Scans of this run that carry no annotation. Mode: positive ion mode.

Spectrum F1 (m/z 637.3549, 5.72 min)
100.111 : 12.6
142.085 : 20.9
142.937 : 12.6
158.967 : 12.4
196.170 : 13.0
227.150 : 11.8
233.116 : 12.4
255.168 : 22.5
256.178 : 13.6
309.084 : 15.1
354.278 : 18.4
357.208 : 16.1
365.106 : 100.0
366.106 : 21.1
401.794 : 12.8
404.143 : 11.8
442.319 : 13.6
525.229 : 12.0
525.317 : 12.2
544.746 : 12.4
634.788 : 11.8
637.356 : 75.2

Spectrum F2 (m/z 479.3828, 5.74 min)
95.084 : 9.7
104.110 : 13.0
105.071 : 9.7
112.075 : 15.0
114.056 : 11.3
114.102 : 10.6
116.071 : 100.0
117.073 : 14.2
127.074 : 9.4
135.118 : 12.7
158.079 : 28.5
160.098 : 11.2
175.144 : 11.5
184.069 : 14.1
235.152 : 9.8
276.921 : 9.4
402.303 : 16.6
418.301 : 10.6
420.312 : 61.9
461.299 : 14.8
477.373 : 14.4
479.387 : 69.6

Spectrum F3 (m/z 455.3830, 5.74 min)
80.028 : 8.4
112.075 : 9.2
116.034 : 7.6
116.070 : 42.3
119.090 : 7.8
140.066 : 8.1
158.082 : 23.3
173.064 : 8.7
221.111 : 8.7
227.174 : 7.9
244.158 : 8.6
251.044 : 9.2
273.105 : 8.2
289.076 : 8.6
334.305 : 8.8
352.306 : 13.1
367.238 : 11.2
378.298 : 24.7
378.366 : 9.7
396.310 : 24.0
397.311 : 15.3
455.388 : 100.0

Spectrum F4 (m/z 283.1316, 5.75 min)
91.053 : 21.6
103.054 : 29.5
115.054 : 100.0
117.073 : 17.5
128.064 : 34.6
129.069 : 24.0
131.000 : 17.6
141.070 : 34.6
142.077 : 32.2
152.061 : 41.6
153.069 : 33.4
154.075 : 18.2
155.085 : 25.2
165.072 : 90.7
167.086 : 43.8
178.073 : 37.9
179.085 : 17.2
181.065 : 21.2
190.075 : 17.2
191.085 : 17.5
204.089 : 23.5
208.084 : 16.8

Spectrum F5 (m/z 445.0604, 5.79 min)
105.075 : 7.7
123.114 : 7.1
150.052 : 6.6
150.091 : 6.7
151.146 : 7.0
185.043 : 13.6
186.054 : 6.6
206.196 : 7.2
217.195 : 9.9
252.857 : 7.2
265.279 : 6.6
284.113 : 6.4
308.098 : 8.6
325.198 : 7.3
331.132 : 6.5
338.202 : 6.4
347.093 : 42.6
354.318 : 7.5
365.106 : 100.0
366.105 : 15.6
367.114 : 16.0
435.179 : 7.2

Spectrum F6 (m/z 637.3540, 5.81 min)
156.141 : 15.6
191.185 : 13.6
201.132 : 13.8
263.140 : 18.3
278.137 : 15.4
311.250 : 19.7
339.191 : 13.8
345.203 : 14.7
354.288 : 14.3
365.105 : 84.9
366.105 : 25.6
423.169 : 15.8
507.251 : 14.0
535.292 : 14.9
567.292 : 66.1
568.300 : 46.1
570.312 : 13.8
576.185 : 21.3
580.024 : 13.6
589.210 : 14.3
634.352 : 15.4
637.352 : 100.0

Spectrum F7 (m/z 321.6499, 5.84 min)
108.054 : 23.3
119.085 : 39.4
137.061 : 59.2
147.117 : 29.1
161.096 : 31.2
171.113 : 28.1
179.141 : 31.9
202.095 : 32.2
205.168 : 31.2
217.110 : 23.6
223.104 : 43.5
224.117 : 23.3
231.101 : 39.4
245.118 : 38.4
250.124 : 30.8
254.119 : 59.2
263.130 : 85.3
263.202 : 25.7
272.134 : 100.0
284.150 : 24.3
302.163 : 24.0
319.181 : 24.7

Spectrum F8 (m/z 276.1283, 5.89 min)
91.057 : 14.4
105.069 : 20.7
111.024 : 18.4
112.993 : 38.3
116.984 : 25.7
119.087 : 20.7
131.001 : 100.0
142.999 : 18.4
147.032 : 21.6
149.010 : 40.6
156.035 : 82.7
158.105 : 18.5
158.996 : 19.8
167.087 : 20.1
173.016 : 19.1
175.023 : 15.3
177.005 : 17.5
189.014 : 14.3
191.020 : 23.4
203.021 : 29.4
228.146 : 14.4
233.029 : 15.1

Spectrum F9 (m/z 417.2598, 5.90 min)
119.088 : 11.6
147.119 : 11.4
150.084 : 10.3
154.940 : 10.7
155.032 : 11.2
157.103 : 10.7
201.014 : 12.7
203.169 : 11.8
207.106 : 11.2
209.144 : 10.9
231.052 : 11.6
235.101 : 10.9
249.096 : 12.2
254.084 : 12.2
268.185 : 10.7
284.879 : 11.8
313.149 : 13.3
319.716 : 12.4
337.160 : 10.5
352.272 : 12.2
357.173 : 11.6
417.260 : 100.0

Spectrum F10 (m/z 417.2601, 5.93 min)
98.975 : 18.0
105.071 : 17.7
111.083 : 22.9
115.087 : 100.0
116.070 : 35.4
116.096 : 18.0
124.048 : 17.7
127.039 : 19.2
145.099 : 17.1
197.046 : 17.7
221.952 : 17.7
223.947 : 19.8
224.000 : 18.3
225.007 : 18.0
229.068 : 20.4
231.066 : 17.7
250.198 : 23.2
294.048 : 19.2
301.113 : 17.4
310.113 : 19.2
357.176 : 23.5
417.256 : 22.3

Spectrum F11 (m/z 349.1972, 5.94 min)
98.096 : 89.2
105.070 : 79.7
109.062 : 75.7
133.099 : 85.1
137.062 : 89.2
143.082 : 81.1
145.102 : 85.1
175.155 : 82.4
195.034 : 81.1
200.033 : 78.4
207.045 : 75.7
209.121 : 81.1
210.138 : 75.7
213.085 : 100.0
214.852 : 94.5
241.200 : 81.1
263.053 : 83.8
279.011 : 94.5
286.214 : 79.7
287.168 : 77.0
303.192 : 85.1
311.169 : 82.4

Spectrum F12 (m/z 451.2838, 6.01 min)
109.068 : 24.8
125.099 : 26.0
131.076 : 25.2
137.062 : 55.0
143.085 : 26.7
145.103 : 70.6
184.078 : 24.8
189.093 : 37.2
219.099 : 34.9
226.048 : 25.2
227.111 : 26.4
229.194 : 25.2
231.099 : 100.0
233.104 : 24.0
236.118 : 24.4
279.151 : 28.7
284.063 : 25.6
292.092 : 23.6
303.196 : 24.4
356.284 : 37.2
432.343 : 25.2
436.370 : 25.6

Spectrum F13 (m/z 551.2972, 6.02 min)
117.965 : 13.5
121.100 : 13.7
166.946 : 11.8
168.077 : 20.8
185.095 : 13.3
195.012 : 11.8
202.163 : 14.7
219.015 : 12.0
235.083 : 12.8
247.118 : 14.1
269.134 : 12.0
284.090 : 12.0
331.130 : 20.2
356.148 : 18.5
359.220 : 12.6
382.142 : 12.6
422.965 : 13.9
446.238 : 12.8
461.200 : 13.5
513.357 : 33.7
544.853 : 14.1
551.300 : 100.0

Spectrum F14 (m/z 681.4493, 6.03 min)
163.146 : 10.9
189.165 : 11.9
221.155 : 10.5
277.170 : 16.3
279.154 : 10.7
299.186 : 12.1
332.274 : 11.9
345.200 : 19.3
346.209 : 11.7
347.040 : 11.9
349.203 : 18.4
355.296 : 11.7
356.175 : 12.6
359.214 : 11.0
411.239 : 11.7
456.302 : 11.2
470.122 : 11.9
520.367 : 10.3
583.425 : 21.2
584.423 : 13.5
678.376 : 100.0
679.383 : 55.7

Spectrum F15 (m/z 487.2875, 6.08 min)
126.020 : 11.1
157.085 : 10.9
173.022 : 11.8
177.061 : 10.8
179.042 : 10.9
184.070 : 12.2
256.905 : 13.3
276.143 : 14.9
279.081 : 12.9
280.166 : 12.5
312.171 : 12.4
314.658 : 10.9
325.044 : 13.8
329.142 : 10.8
340.226 : 10.4
341.670 : 12.5
377.128 : 12.9
394.084 : 10.4
419.278 : 11.1
441.114 : 10.9
466.358 : 11.5
487.292 : 100.0

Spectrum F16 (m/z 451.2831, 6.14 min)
131.086 : 35.6
133.099 : 41.8
137.061 : 54.2
137.100 : 37.6
145.099 : 36.6
151.110 : 29.1
161.132 : 35.3
173.133 : 34.0
175.146 : 42.8
177.088 : 45.8
189.091 : 56.5
191.106 : 31.1
201.164 : 51.0
203.106 : 65.0
215.110 : 38.2
231.101 : 100.0
232.102 : 38.9
239.054 : 39.6
243.136 : 34.6
255.136 : 31.1
433.281 : 36.6
451.287 : 50.0

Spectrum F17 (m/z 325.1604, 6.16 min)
98.976 : 74.0
140.002 : 20.0
147.119 : 22.8
163.149 : 26.9
175.083 : 16.3
189.090 : 37.6
196.131 : 15.5
198.106 : 18.1
203.107 : 29.7
217.119 : 27.3
218.101 : 18.3
219.103 : 16.6
227.123 : 15.9
231.102 : 54.8
233.116 : 28.4
243.127 : 16.3
245.117 : 53.6
251.128 : 24.7
254.122 : 100.0
255.122 : 17.6
263.130 : 63.4
272.132 : 29.2

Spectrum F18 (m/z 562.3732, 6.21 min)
104.108 : 44.7
105.117 : 7.6
121.100 : 7.2
132.103 : 17.4
167.100 : 7.6
179.138 : 7.1
227.183 : 8.1
233.152 : 7.0
286.065 : 7.0
291.249 : 7.3
297.010 : 7.5
306.103 : 8.2
329.204 : 6.6
329.284 : 6.6
363.172 : 7.2
385.280 : 7.1
442.241 : 7.6
457.251 : 7.7
542.328 : 14.2
547.175 : 6.9
548.953 : 7.1
562.377 : 100.0

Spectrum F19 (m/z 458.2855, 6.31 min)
136.991 : 14.7
160.128 : 11.0
169.100 : 14.3
173.106 : 14.5
187.115 : 12.0
207.177 : 11.4
221.132 : 11.2
236.152 : 12.0
319.165 : 11.4
327.150 : 12.8
331.159 : 41.1
347.214 : 11.4
368.185 : 11.8
369.117 : 11.2
398.329 : 13.8
426.184 : 14.1
426.221 : 13.4
437.137 : 14.0
442.358 : 21.7
451.124 : 11.6
455.250 : 17.1
456.269 : 100.0

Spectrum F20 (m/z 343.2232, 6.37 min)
98.976 : 63.4
105.069 : 51.1
116.988 : 26.0
159.115 : 25.5
189.090 : 37.5
192.078 : 27.1
201.067 : 24.9
202.104 : 34.2
224.114 : 40.7
227.115 : 27.9
228.108 : 29.4
230.110 : 27.9
231.100 : 29.7
233.118 : 38.5
239.113 : 36.6
242.124 : 53.9
245.117 : 25.8
251.128 : 48.0
254.125 : 45.0
263.130 : 100.0
265.084 : 27.1
272.133 : 25.3

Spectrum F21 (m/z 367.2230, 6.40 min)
98.975 : 100.0
105.071 : 22.5
107.086 : 25.8
116.985 : 15.5
121.099 : 12.6
123.119 : 12.3
133.101 : 14.0
135.116 : 13.6
157.100 : 11.9
159.081 : 13.3
177.090 : 13.0
189.091 : 83.7
190.096 : 15.9
191.104 : 16.2
201.091 : 17.2
203.104 : 14.7
231.099 : 33.3
234.119 : 12.5
242.124 : 12.2
245.120 : 22.7
253.158 : 14.4
254.123 : 20.5

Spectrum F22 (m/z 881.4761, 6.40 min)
187.148 : 1.5
291.131 : 2.1
315.194 : 8.1
316.192 : 1.5
347.206 : 1.5
353.172 : 100.0
354.174 : 29.4
354.228 : 2.8
355.176 : 5.0
357.150 : 1.7
357.190 : 2.2
375.152 : 2.1
470.256 : 1.5
551.295 : 2.3
555.365 : 19.5
556.369 : 2.4
593.309 : 14.4
594.315 : 4.2
595.319 : 2.5
601.271 : 1.7
611.343 : 2.1
779.444 : 1.5

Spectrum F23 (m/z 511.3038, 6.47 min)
104.107 : 22.7
125.097 : 18.5
137.059 : 21.6
152.087 : 18.8
161.127 : 41.1
163.149 : 28.1
164.081 : 25.8
174.127 : 19.3
184.070 : 55.2
187.149 : 38.8
189.090 : 26.6
203.101 : 24.7
203.994 : 38.0
231.102 : 100.0
245.115 : 31.2
247.134 : 36.2
253.123 : 19.5
285.148 : 30.0
295.131 : 25.3
377.206 : 27.1
407.258 : 23.4
509.303 : 25.8

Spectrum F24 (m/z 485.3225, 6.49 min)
104.105 : 11.7
120.078 : 6.9
137.060 : 7.8
142.937 : 6.5
147.119 : 5.9
210.927 : 7.0
230.163 : 6.7
236.146 : 6.6
245.156 : 6.5
249.077 : 6.4
251.199 : 6.1
267.117 : 7.1
281.209 : 12.5
283.205 : 6.0
307.250 : 6.0
340.193 : 6.0
383.147 : 6.2
424.354 : 6.2
468.389 : 7.3
483.308 : 7.4
483.349 : 10.2
485.324 : 100.0

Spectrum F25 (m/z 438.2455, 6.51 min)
93.073 : 4.9
95.085 : 4.9
119.086 : 6.5
120.081 : 10.7
123.119 : 6.2
137.131 : 6.0
138.090 : 5.5
156.101 : 7.9
159.113 : 4.8
163.107 : 6.7
163.151 : 4.8
166.084 : 9.5
169.017 : 4.4
173.079 : 9.2
210.108 : 26.1
217.192 : 4.5
310.166 : 13.0
338.269 : 9.4
418.366 : 10.4
419.367 : 5.8
436.374 : 16.9
438.246 : 100.0

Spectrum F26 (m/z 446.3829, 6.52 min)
95.086 : 6.6
107.969 : 6.4
121.098 : 6.8
131.069 : 6.4
157.093 : 6.8
162.121 : 8.3
195.101 : 8.7
207.134 : 7.0
217.057 : 6.6
218.137 : 7.8
234.119 : 8.4
235.067 : 7.0
236.141 : 13.2
254.033 : 7.4
286.278 : 6.6
310.050 : 6.5
311.109 : 7.2
352.055 : 8.3
353.292 : 6.6
387.165 : 7.1
401.132 : 7.1
446.386 : 100.0

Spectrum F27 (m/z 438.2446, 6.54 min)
93.073 : 19.5
95.087 : 31.7
107.085 : 28.8
121.081 : 18.0
125.097 : 27.9
133.100 : 36.9
145.102 : 29.7
156.102 : 44.8
158.992 : 18.9
160.123 : 19.8
166.085 : 25.6
166.123 : 27.3
179.002 : 18.6
199.155 : 23.0
281.079 : 18.9
307.232 : 18.3
310.162 : 28.5
338.268 : 41.3
380.358 : 22.7
418.367 : 45.6
436.377 : 58.4
438.247 : 100.0

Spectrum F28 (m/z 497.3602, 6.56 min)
104.107 : 19.3
125.002 : 7.1
137.060 : 3.5
145.043 : 3.5
147.118 : 4.0
158.969 : 3.9
166.057 : 3.9
184.073 : 8.3
203.183 : 3.5
210.046 : 3.4
236.152 : 6.1
247.124 : 3.9
339.285 : 4.9
347.273 : 4.2
361.195 : 3.5
368.199 : 3.4
377.291 : 3.4
385.202 : 3.4
411.255 : 3.4
494.293 : 3.8
495.319 : 4.0
497.361 : 100.0

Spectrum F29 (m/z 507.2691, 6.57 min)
147.081 : 20.9
163.080 : 14.6
176.992 : 16.6
189.091 : 34.1
193.083 : 14.9
203.107 : 17.0
205.117 : 21.1
231.099 : 49.2
231.141 : 17.0
231.169 : 24.5
233.146 : 15.6
245.116 : 26.4
255.138 : 17.0
313.272 : 27.3
331.157 : 15.6
349.193 : 15.6
424.411 : 15.8
433.296 : 20.1
447.251 : 58.1
451.283 : 16.1
504.386 : 22.3
507.271 : 100.0

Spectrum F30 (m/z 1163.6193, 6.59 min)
183.153 : 1.9
226.946 : 2.2
298.130 : 1.8
377.213 : 2.3
411.264 : 1.9
451.293 : 2.9
454.092 : 1.9
527.261 : 2.4
591.286 : 3.1
593.310 : 100.0
593.423 : 2.2
594.313 : 29.2
595.316 : 10.3
596.392 : 2.2
611.313 : 1.9
616.442 : 2.5
634.333 : 2.6
635.351 : 2.0
676.236 : 1.9
677.264 : 2.1
680.505 : 3.4
686.368 : 1.9

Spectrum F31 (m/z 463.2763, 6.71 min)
163.149 : 7.8
193.099 : 7.3
224.198 : 35.5
226.937 : 6.8
241.188 : 6.8
246.221 : 7.9
307.101 : 13.9
328.180 : 7.5
351.675 : 9.0
358.285 : 6.9
371.212 : 7.4
385.302 : 10.8
387.177 : 8.0
400.321 : 10.3
401.329 : 17.6
419.233 : 8.5
431.770 : 8.7
460.391 : 10.3
461.239 : 11.4
461.336 : 35.7
461.402 : 9.0
463.278 : 100.0

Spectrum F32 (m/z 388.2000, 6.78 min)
108.091 : 6.0
109.101 : 7.6
119.085 : 6.5
121.102 : 10.4
141.054 : 6.1
141.071 : 5.7
151.151 : 6.9
158.103 : 6.0
159.120 : 10.0
173.132 : 8.3
176.056 : 6.2
187.063 : 5.9
188.156 : 6.6
189.090 : 6.2
200.162 : 6.2
206.056 : 6.4
215.144 : 6.9
233.123 : 7.1
277.242 : 6.9
341.240 : 6.1
362.077 : 6.0
388.202 : 100.0

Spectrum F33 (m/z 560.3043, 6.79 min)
129.071 : 11.3
141.070 : 7.4
143.087 : 8.1
155.087 : 7.4
157.102 : 6.3
169.101 : 6.6
183.111 : 7.4
189.091 : 6.0
211.148 : 19.8
235.146 : 7.5
253.158 : 8.4
271.166 : 21.7
291.135 : 37.2
293.150 : 33.7
293.199 : 5.6
294.153 : 9.7
309.115 : 100.0
310.120 : 28.6
311.128 : 6.8
327.126 : 51.6
328.127 : 11.2
345.136 : 8.1

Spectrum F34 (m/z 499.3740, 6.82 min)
131.085 : 5.7
135.117 : 8.3
173.098 : 5.6
175.076 : 5.6
189.091 : 5.6
209.118 : 5.9
228.231 : 16.2
231.084 : 6.3
233.088 : 6.9
235.055 : 5.5
236.150 : 10.4
258.187 : 11.7
317.145 : 6.4
348.261 : 6.1
372.254 : 14.3
373.252 : 8.4
413.102 : 6.3
423.178 : 5.7
449.208 : 5.6
496.278 : 9.1
497.360 : 41.3
499.376 : 100.0

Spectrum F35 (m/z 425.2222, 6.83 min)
117.069 : 13.1
141.067 : 16.0
142.949 : 9.0
143.083 : 21.1
155.081 : 15.4
157.099 : 13.5
165.105 : 10.5
169.027 : 10.4
183.118 : 17.7
211.148 : 14.1
241.051 : 11.2
271.166 : 18.3
283.142 : 13.4
291.100 : 10.9
309.115 : 100.0
310.118 : 31.2
311.126 : 11.8
327.123 : 44.0
328.135 : 14.0
423.276 : 11.1
423.310 : 10.5
423.368 : 14.8

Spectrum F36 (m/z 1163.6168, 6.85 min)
355.225 : 5.4
452.292 : 11.2
482.387 : 7.2
533.292 : 5.7
589.356 : 5.4
593.308 : 100.0
594.308 : 20.3
595.317 : 15.0
596.314 : 7.5
611.307 : 6.3
612.316 : 6.7
613.347 : 5.9
623.398 : 5.5
628.881 : 5.1
634.352 : 5.3
723.367 : 5.1
758.336 : 6.4
826.310 : 5.8
893.394 : 7.9
893.411 : 8.2
894.407 : 5.4
1163.606 : 5.5

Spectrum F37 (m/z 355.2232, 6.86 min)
97.064 : 14.6
105.008 : 14.3
110.070 : 15.3
122.103 : 15.5
123.113 : 15.5
145.101 : 14.8
165.123 : 15.3
174.139 : 16.5
178.995 : 15.3
199.040 : 23.9
211.063 : 14.3
218.020 : 14.8
220.050 : 14.8
233.028 : 14.3
245.139 : 15.7
255.135 : 15.5
269.085 : 14.6
271.100 : 14.8
309.117 : 100.0
310.123 : 21.2
323.045 : 14.6
327.125 : 34.1

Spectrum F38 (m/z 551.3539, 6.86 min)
119.085 : 6.0
134.106 : 4.7
159.118 : 3.6
171.078 : 3.7
175.148 : 4.7
184.073 : 3.6
187.146 : 7.4
189.091 : 5.4
196.126 : 4.8
201.160 : 6.1
205.122 : 3.7
231.099 : 14.7
231.133 : 5.8
236.150 : 7.3
239.236 : 5.1
245.119 : 4.7
255.097 : 3.6
289.771 : 3.7
315.170 : 4.0
433.276 : 5.0
488.253 : 3.8
551.356 : 100.0

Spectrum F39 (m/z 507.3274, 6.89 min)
98.059 : 4.0
109.103 : 3.8
110.074 : 3.8
127.032 : 4.9
140.070 : 15.1
201.160 : 4.0
208.089 : 4.0
288.184 : 4.0
289.150 : 3.9
290.981 : 3.8
296.171 : 4.2
298.808 : 3.9
309.126 : 4.4
310.124 : 4.5
323.144 : 3.8
352.295 : 4.9
439.321 : 4.0
445.222 : 3.8
504.250 : 5.8
504.293 : 4.5
505.250 : 10.7
507.331 : 100.0

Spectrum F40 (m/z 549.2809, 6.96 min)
109.102 : 34.2
121.100 : 22.2
131.081 : 22.2
133.107 : 26.7
145.111 : 22.5
151.119 : 25.4
180.141 : 24.1
184.073 : 25.7
191.187 : 25.7
214.969 : 48.2
228.988 : 30.9
271.007 : 24.1
275.229 : 24.4
282.996 : 23.4
297.014 : 36.8
299.009 : 37.8
309.010 : 37.1
314.665 : 23.8
355.146 : 25.1
367.070 : 22.5
533.198 : 25.1
549.284 : 100.0

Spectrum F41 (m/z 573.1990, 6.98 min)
95.084 : 6.3
137.100 : 6.3
163.108 : 6.2
185.108 : 6.3
191.109 : 6.9
197.088 : 8.2
286.127 : 7.8
337.756 : 8.5
363.893 : 7.1
373.254 : 10.8
403.109 : 7.1
445.312 : 8.5
446.294 : 6.5
475.288 : 6.6
491.292 : 6.7
492.311 : 6.3
493.224 : 6.4
515.333 : 8.6
555.191 : 8.1
571.204 : 81.7
571.280 : 6.9
573.204 : 100.0

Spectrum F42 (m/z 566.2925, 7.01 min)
137.093 : 7.8
226.946 : 13.0
264.952 : 8.0
313.121 : 8.0
323.143 : 8.9
334.185 : 9.5
335.190 : 10.1
341.188 : 8.0
343.187 : 8.1
363.169 : 8.0
367.193 : 11.5
405.020 : 9.0
429.074 : 9.5
479.141 : 8.7
493.284 : 8.3
507.247 : 10.3
508.808 : 8.6
517.221 : 9.6
563.355 : 8.4
563.408 : 8.9
564.415 : 14.1
566.295 : 100.0

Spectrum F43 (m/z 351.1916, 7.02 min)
121.065 : 15.7
123.080 : 25.3
137.100 : 15.7
147.076 : 15.7
149.132 : 15.9
161.099 : 16.5
177.164 : 16.8
179.141 : 100.0
180.138 : 19.8
183.067 : 17.9
191.146 : 15.7
192.097 : 18.1
193.155 : 15.7
207.137 : 16.5
219.165 : 17.6
233.081 : 20.9
237.153 : 18.4
301.171 : 20.9
302.171 : 16.5
323.224 : 15.9
328.115 : 15.7
349.178 : 43.7

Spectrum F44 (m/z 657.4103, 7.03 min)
139.100 : 5.8
145.101 : 4.6
161.133 : 4.9
194.113 : 5.2
225.107 : 4.7
287.202 : 4.9
295.155 : 4.8
327.137 : 5.7
329.209 : 100.0
330.209 : 31.9
331.182 : 6.3
331.223 : 21.0
331.690 : 4.6
351.044 : 4.7
351.193 : 8.5
352.198 : 11.9
371.177 : 8.0
383.256 : 5.0
589.236 : 5.2
611.402 : 4.7
654.426 : 7.2
655.397 : 16.1

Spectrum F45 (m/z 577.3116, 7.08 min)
151.149 : 17.2
155.072 : 15.7
161.135 : 17.2
188.069 : 15.1
230.057 : 14.6
246.059 : 15.1
267.094 : 16.2
273.162 : 24.0
289.151 : 14.9
309.105 : 16.2
365.208 : 14.6
457.273 : 55.4
458.267 : 34.7
471.241 : 15.4
495.349 : 15.7
517.297 : 21.7
557.402 : 15.7
574.223 : 24.3
574.305 : 18.0
575.213 : 18.5
575.413 : 45.4
577.315 : 100.0

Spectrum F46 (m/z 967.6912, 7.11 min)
248.098 : 9.9
317.136 : 13.2
319.158 : 8.8
347.233 : 8.9
363.146 : 9.3
447.116 : 8.6
471.288 : 8.8
493.294 : 17.1
495.346 : 100.0
496.355 : 31.8
497.349 : 25.7
498.359 : 12.4
611.308 : 11.3
629.230 : 9.3
639.417 : 8.8
649.484 : 8.9
655.422 : 10.4
662.272 : 10.9
664.769 : 9.6
665.857 : 8.9
669.250 : 9.9
693.159 : 13.1

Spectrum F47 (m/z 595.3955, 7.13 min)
105.073 : 8.7
115.072 : 8.5
133.098 : 9.0
245.198 : 8.6
275.208 : 9.0
288.180 : 9.1
295.167 : 8.6
311.132 : 16.4
311.334 : 8.7
317.149 : 9.4
318.157 : 13.6
319.160 : 31.3
320.169 : 13.7
321.241 : 21.7
324.202 : 17.8
327.188 : 12.2
329.143 : 13.0
452.313 : 10.5
533.277 : 11.7
551.280 : 14.1
593.311 : 52.0
595.395 : 100.0

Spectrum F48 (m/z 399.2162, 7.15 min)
109.024 : 11.6
116.066 : 11.8
134.987 : 11.2
135.117 : 10.8
158.000 : 19.3
159.008 : 100.0
161.003 : 16.8
171.025 : 12.2
190.023 : 19.5
194.016 : 12.0
199.150 : 11.0
202.175 : 13.9
231.142 : 12.4
270.104 : 14.1
273.181 : 12.2
312.172 : 14.9
313.147 : 17.8
329.143 : 16.8
331.143 : 13.5
357.250 : 13.5
379.175 : 11.4
381.153 : 13.5

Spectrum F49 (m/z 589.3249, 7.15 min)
165.123 : 5.2
177.165 : 5.5
201.042 : 5.4
203.183 : 5.4
313.146 : 7.4
313.307 : 5.5
314.152 : 7.4
315.136 : 15.4
316.139 : 5.3
317.148 : 100.0
317.207 : 9.8
318.149 : 18.6
319.162 : 43.6
319.217 : 7.6
320.172 : 12.4
330.136 : 8.3
331.160 : 7.3
332.160 : 6.4
345.236 : 5.1
453.206 : 5.1
519.126 : 4.8
555.346 : 6.3

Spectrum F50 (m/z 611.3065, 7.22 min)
123.115 : 9.1
129.077 : 5.8
150.128 : 5.9
153.127 : 7.0
189.168 : 5.6
209.165 : 6.9
269.108 : 7.5
283.202 : 6.1
317.150 : 10.5
318.240 : 8.5
319.163 : 10.8
356.213 : 5.8
356.983 : 7.6
374.313 : 5.7
411.046 : 7.1
419.099 : 6.0
437.146 : 5.9
469.139 : 6.2
550.287 : 6.1
593.369 : 7.1
609.319 : 7.2
611.307 : 100.0

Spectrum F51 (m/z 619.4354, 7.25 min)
95.089 : 16.8
113.061 : 17.6
121.066 : 16.0
145.060 : 16.0
155.146 : 16.0
167.074 : 16.8
182.118 : 18.9
184.111 : 16.0
185.097 : 21.3
189.097 : 15.7
197.124 : 16.3
205.200 : 16.3
221.126 : 17.3
234.156 : 20.5
269.150 : 16.8
303.109 : 17.1
326.143 : 19.4
337.234 : 15.7
347.096 : 16.3
387.406 : 20.5
405.409 : 22.6
619.435 : 100.0

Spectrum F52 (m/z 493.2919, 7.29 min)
119.087 : 6.8
153.122 : 7.4
156.099 : 7.5
173.075 : 7.7
175.149 : 7.5
196.045 : 7.7
202.056 : 7.2
217.102 : 8.1
225.109 : 8.6
231.220 : 7.3
235.171 : 7.8
297.181 : 10.8
297.367 : 7.8
359.152 : 6.7
431.071 : 7.8
432.257 : 7.5
438.303 : 6.9
447.256 : 8.5
449.307 : 11.2
475.284 : 7.1
491.311 : 19.2
493.291 : 100.0

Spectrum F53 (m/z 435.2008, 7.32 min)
93.073 : 15.3
121.102 : 12.5
147.114 : 25.3
173.127 : 21.7
181.096 : 13.1
181.946 : 14.8
183.016 : 13.1
205.080 : 15.6
211.146 : 13.1
215.024 : 14.2
235.131 : 16.4
237.119 : 17.6
254.747 : 17.3
255.122 : 13.9
261.114 : 19.8
291.171 : 13.9
297.179 : 30.4
323.073 : 19.2
367.215 : 16.4
412.301 : 15.9
418.332 : 13.1
435.201 : 100.0

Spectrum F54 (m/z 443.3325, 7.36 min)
168.932 : 9.8
177.128 : 10.0
210.967 : 9.8
231.175 : 8.1
238.968 : 10.3
240.234 : 8.7
244.115 : 10.5
251.180 : 9.0
259.169 : 8.1
268.211 : 10.7
271.241 : 10.7
275.096 : 8.5
277.113 : 9.8
300.186 : 9.4
315.121 : 8.3
368.708 : 9.2
410.274 : 14.0
411.268 : 11.1
412.285 : 9.0
415.107 : 9.0
441.342 : 8.9
443.335 : 100.0

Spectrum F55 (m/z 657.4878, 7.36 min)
161.102 : 15.8
164.922 : 13.0
179.064 : 12.7
187.069 : 13.6
297.179 : 14.7
299.162 : 14.5
323.757 : 16.7
325.216 : 14.5
372.197 : 12.7
401.272 : 13.0
431.253 : 13.0
461.326 : 12.5
533.370 : 14.7
551.586 : 15.4
615.334 : 12.5
616.273 : 12.5
630.439 : 13.0
654.115 : 29.7
655.091 : 17.2
655.416 : 15.2
655.480 : 18.8
657.493 : 100.0

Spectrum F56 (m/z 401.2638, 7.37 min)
131.083 : 8.0
135.004 : 10.3
145.063 : 8.0
168.046 : 7.4
171.010 : 7.2
185.076 : 7.9
210.086 : 8.0
255.116 : 10.0
269.209 : 7.4
275.188 : 9.6
289.181 : 13.8
300.192 : 8.5
304.886 : 10.9
311.231 : 9.0
315.163 : 11.3
316.162 : 9.2
318.209 : 7.6
333.251 : 7.9
342.285 : 8.4
349.205 : 8.5
359.261 : 8.7
399.307 : 100.0

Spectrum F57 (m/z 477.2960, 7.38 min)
105.075 : 14.2
129.068 : 14.7
139.006 : 16.3
148.123 : 17.9
149.088 : 13.6
164.111 : 17.1
175.144 : 14.2
265.042 : 13.4
276.064 : 14.2
342.152 : 17.7
370.184 : 15.8
381.290 : 16.8
389.354 : 13.6
397.243 : 14.4
399.327 : 13.6
433.284 : 13.6
435.284 : 15.2
463.235 : 16.3
474.291 : 18.2
475.311 : 23.0
475.345 : 15.5
477.303 : 100.0

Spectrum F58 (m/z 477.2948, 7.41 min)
97.966 : 7.6
109.105 : 8.0
144.046 : 8.5
176.067 : 11.0
189.094 : 8.8
203.178 : 8.0
237.147 : 7.6
275.043 : 11.9
330.166 : 8.8
341.221 : 9.4
342.181 : 10.8
345.259 : 10.3
346.176 : 9.9
355.214 : 8.2
359.197 : 7.4
367.200 : 9.4
373.273 : 9.6
391.111 : 8.6
395.310 : 8.2
407.258 : 8.0
475.283 : 100.0
477.297 : 21.9

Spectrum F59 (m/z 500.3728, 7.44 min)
143.087 : 6.7
170.072 : 5.6
175.121 : 5.9
178.077 : 5.3
201.053 : 5.6
205.058 : 6.6
226.180 : 5.7
251.190 : 5.4
257.151 : 5.7
258.186 : 57.7
259.184 : 7.8
303.099 : 5.6
326.244 : 5.8
372.253 : 100.0
373.255 : 29.6
373.315 : 7.3
387.256 : 5.3
403.180 : 5.5
481.363 : 83.2
482.372 : 28.1
483.371 : 15.5
497.363 : 18.3

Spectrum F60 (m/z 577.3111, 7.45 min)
123.058 : 37.4
184.122 : 36.8
190.171 : 36.8
192.185 : 32.8
231.096 : 49.4
259.172 : 32.8
271.136 : 32.2
275.113 : 31.6
283.075 : 30.5
325.026 : 41.9
379.215 : 48.8
457.268 : 91.4
458.291 : 98.3
459.265 : 33.9
459.295 : 34.5
475.291 : 32.8
493.324 : 36.2
517.291 : 100.0
518.294 : 33.3
535.268 : 36.2
557.473 : 40.8
559.505 : 31.0

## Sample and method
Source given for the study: Scleractinia
Instrument: maXis
Preparation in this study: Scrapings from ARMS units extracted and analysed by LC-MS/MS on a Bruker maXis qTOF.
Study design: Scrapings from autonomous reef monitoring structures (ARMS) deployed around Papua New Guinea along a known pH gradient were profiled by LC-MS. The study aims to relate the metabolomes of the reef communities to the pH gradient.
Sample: material: ARMS unit scrapings; method: maXis qTOF LC-MS; setting: coral reef with pH gradient, Papua New Guinea
Data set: Papua New Guinea pH gradient ARMS
Keywords: marine, coral, ARMS
